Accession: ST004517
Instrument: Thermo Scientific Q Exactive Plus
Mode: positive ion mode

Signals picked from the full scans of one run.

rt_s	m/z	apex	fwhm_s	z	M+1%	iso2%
773	500.3601	7.3e5	5	2	70	-
773	439.3640	5.8e5	2	-	-	-
773	397.3098	5.7e5	3	-	-	-
774	415.3201	1.5e6	3	1	30	-
774	478.3470	9.6e5	4	2	41	-
774	456.3340	8.9e5	5	2	41	-
774	244.2270	3.8e6	4	1	16	-
774	526.3574	8.4e5	5	1	33	-
774	434.3212	6.2e5	5	2	45	-
775	110.5215	2.7e6	3	-	-	-
776	139.9877	3.2e6	85	1	4	38
776	227.2004	2.5e6	3	1	13	-
776	472.3412	7.0e5	4	-	-	-
776	328.9148	5.8e5	12	-	-	-
776	110.5184	5.1e5	59	-	-	-
777	109.0223	2.4e6	32	1	10	-
777	200.9954	1.4e6	15	-	-	-
777	111.5217	8.7e5	70	-	-	-
777	406.3309	6.1e5	3	-	-	-
777	128.9505	4.6e5	66	-	-	-
777	385.3418	4.1e6	3	1	22	-
777	112.0178	3.9e6	62	-	-	-
777	316.3206	3.6e6	7	1	20	-
777	110.5215	3.1e6	7	-	-	-
777	193.1747	2.0e6	3	-	-	-
777	163.9904	1.9e6	75	-	-	-
777	346.3312	5.3e5	5	-	-	-
777	186.9808	5.1e5	36	-	-	-
777	551.3757	4.4e5	4	2	60	-
778	330.3362	3.7e6	4	1	22	-
778	424.3413	3.6e6	3	1	28	-
778	205.0169	1.4e6	71	-	-	-
778	688.4829	6.8e5	9	1	36	-
778	484.2661	6.7e5	3	-	-	-
778	207.0173	6.1e5	81	-	-	-
778	529.3627	4.8e5	4	2	49	-
779	631.1412	4.2e6	2	1	35	-
779	626.1856	2.8e6	2	1	35	-
779	92.0367	2.1e6	108	1	9	-
779	609.1589	2.0e6	2	-	-	-
779	440.2761	1.3e6	3	-	-	-
779	374.3624	7.3e5	3	-	-	-
780	488.2448	4.6e6	4	1	34	23
780	87.2867	2.4e6	2	-	-	-
780	616.4049	1.9e6	2	2	61	-
780	247.1291	1.6e6	4	-	-	-
780	447.2182	1.1e6	4	-	-	-
780	398.3047	1.0e6	2	-	-	-
780	321.2570	7.7e5	2	-	-	-
780	243.2107	7.1e5	2	-	-	-
780	105.0696	7.1e5	3	-	-	-
780	189.1635	7.0e5	2	-	-	-
780	382.0871	6.9e5	2	-	-	-
780	840.5127	6.4e5	2	-	-	-
780	181.1221	6.4e5	2	-	-	-
780	91.0541	5.7e5	4	-	-	-
780	507.3498	5.7e5	5	2	46	-
780	600.3942	5.6e5	6	1	38	-
780	215.1792	5.6e5	3	-	-	-
780	175.1479	5.4e5	3	-	-	-
780	95.0854	5.2e5	4	-	-	-
780	195.1376	5.1e5	2	-	-	-
780	229.1948	5.1e5	2	-	-	-
780	135.1164	4.8e5	2	-	-	-
780	450.3569	4.6e5	5	-	-	-
781	118.0860	1.5e6	99	-	-	-
781	340.2842	1.2e6	2	-	-	-
781	466.3521	1.2e6	3	-	-	-
781	657.4770	1.1e6	6	1	44	-
781	540.3727	9.1e5	4	1	29	-
781	569.3886	8.7e5	6	-	-	-
781	679.4593	7.5e5	5	1	41	-
781	614.4095	7.2e5	4	1	39	-
781	459.3441	6.2e5	3	-	-	-
781	485.3366	5.4e5	5	2	61	-
781	463.3236	5.1e5	4	-	-	-
781	121.1009	4.4e5	4	-	-	-
781	383.3303	3.1e6	3	-	-	-
781	829.6534	2.2e6	3	1	54	-
781	416.3546	1.4e6	3	-	-	-
781	437.3616	6.6e5	2	-	-	-
781	591.3707	4.8e5	6	1	42	-
781	683.4728	4.5e5	4	-	-	-
782	286.3101	2.6e6	5	1	23	-
782	526.3210	7.4e5	4	-	-	-
783	89.5066	3.9e6	7	-	-	-
783	462.3417	6.2e5	2	-	-	-
784	498.3263	2.5e6	5	1	29	-
784	314.3049	1.7e6	6	1	18	-
784	617.4336	5.0e5	5	2	94	-
784	340.2843	9.7e5	4	-	-	-
784	322.2736	5.1e5	3	-	-	-
784	362.2660	4.5e5	10	-	-	-
785	520.3390	2.2e6	3	1	29	-
785	411.3576	2.1e6	3	1	22	-
785	356.3519	1.2e6	5	1	22	-
785	322.2586	8.5e5	2	-	-	-
785	573.4075	7.7e5	5	2	51	-
785	199.1689	6.0e5	4	-	-	-
785	595.4207	5.7e5	5	2	61	-
785	327.2138	5.7e5	2	-	-	-
785	305.2319	4.9e5	2	-	-	-
786	478.2920	1.7e6	5	1	25	-
786	366.2846	1.3e6	3	-	-	-
786	410.3106	1.3e6	2	-	-	-
786	373.2732	1.3e6	3	1	25	-
786	454.3366	8.2e5	2	-	-	-
786	498.3629	5.3e5	3	-	-	-
787	110.5216	2.6e6	5	-	-	-
787	529.3808	9.1e5	5	2	47	-
787	551.3939	7.3e5	5	2	59	-
787	284.2945	6.0e5	5	-	-	-
788	507.3680	1.0e6	5	2	47	-
788	165.9908	4.5e5	79	-	-	-
788	328.9149	4.4e5	28	-	-	-
789	354.2846	4.1e6	5	1	19	-
789	417.2953	3.3e6	3	1	22	-
789	600.4308	2.2e6	5	1	37	8
789	672.4881	1.1e6	6	1	36	-
789	485.3548	1.0e6	5	2	49	-
789	399.3577	7.8e5	3	-	-	-
789	387.2889	7.5e5	3	-	-	-
789	394.2771	6.6e5	2	-	-	-
789	256.6243	5.5e5	5	-	-	-
790	512.3419	3.9e6	5	1	25	-
790	110.5216	2.5e6	3	-	-	-
790	463.3417	8.8e5	6	2	56	-
790	440.3364	7.1e5	3	-	-	-
790	474.2479	5.1e5	5	-	-	-
791	441.3281	4.7e5	6	2	53	-
792	584.3995	1.0e6	6	1	27	-
792	300.3259	5.6e5	6	1	18	-
792	332.3308	5.3e5	4	1	24	-
792	296.2245	4.4e5	3	-	-	-
792	311.1672	9.7e5	2	-	-	-
792	365.3200	7.1e5	3	-	-	-
792	466.3521	6.9e5	3	-	-	-
792	537.2862	6.0e5	3	-	-	-
792	558.3838	5.0e5	4	2	47	-
793	468.3675	3.4e6	4	1	31	-
793	415.3200	2.3e6	4	1	30	-
793	110.5216	2.0e6	6	-	-	-
793	397.3094	6.5e5	4	-	-	-
793	419.3513	5.8e5	5	-	-	-
793	536.3705	4.5e5	5	2	64	-
794	514.3578	4.9e5	5	2	52	-
795	291.1951	1.2e6	3	-	-	-
795	276.1592	1.2e6	3	-	-	-
795	492.3447	5.9e5	4	2	44	-
795	316.2479	5.0e5	6	-	-	-
795	746.5243	4.9e5	9	-	-	-
795	658.4367	4.8e5	12	1	35	-
796	138.9951	1.4e6	49	-	-	-
796	184.9854	1.3e6	48	-	-	-
796	584.3625	6.4e5	4	1	32	-
796	470.3317	4.9e5	4	2	55	-
797	598.4148	4.9e5	4	1	33	-
798	644.4569	3.9e6	7	1	36	12
798	732.5454	2.6e6	7	1	40	10
798	454.2920	2.3e6	3	1	23	-
798	556.4029	7.7e5	5	1	27	-
798	627.4305	4.9e5	7	1	43	-
799	255.2315	3.3e6	3	1	17	-
799	196.1513	1.1e6	3	-	-	-
799	512.3784	1.1e6	5	1	33	-
799	237.2210	8.2e5	3	-	-	-
799	368.1877	7.8e5	2	-	-	-
799	624.4418	4.6e5	6	2	77	-
799	556.3684	2.2e6	6	1	30	-
799	334.2735	5.8e5	3	-	-	-
800	410.3108	6.5e5	3	-	-	-
800	602.4286	5.6e5	6	2	62	-
800	296.1463	5.3e5	3	-	-	-
801	643.1415	3.6e6	4	1	38	8
801	424.3264	3.3e6	4	1	23	-
801	621.1595	2.3e6	2	1	33	-
801	468.3526	1.9e6	4	1	25	-
801	580.4155	7.6e5	6	2	63	-
801	366.2848	7.5e5	3	-	-	-
801	279.2318	6.8e5	4	-	-	-
801	379.0698	6.7e5	2	1	30	-
801	322.2585	6.0e5	3	-	-	-
801	429.2820	5.8e5	3	-	-	-
802	380.3003	2.9e6	3	1	21	-
802	363.2738	8.4e5	2	-	-	-
802	687.1674	7.9e5	2	-	-	-
802	558.4024	7.9e5	5	2	59	-
802	385.2558	7.2e5	2	-	-	-
802	329.2685	4.7e5	2	-	-	-
803	454.3886	4.1e6	3	1	28	-
803	383.3304	3.6e6	3	1	30	-
803	365.3200	2.0e6	3	1	32	-
803	358.3677	1.6e6	5	1	25	-
803	336.2741	6.2e5	3	-	-	-
803	534.4507	5.7e5	3	1	32	-
803	341.2296	4.7e5	4	-	-	-
803	319.2477	4.7e5	4	-	-	-
803	110.5216	1.8e6	28	-	-	-
803	297.2422	1.1e6	4	1	14	-
803	536.3889	7.6e5	6	2	67	-
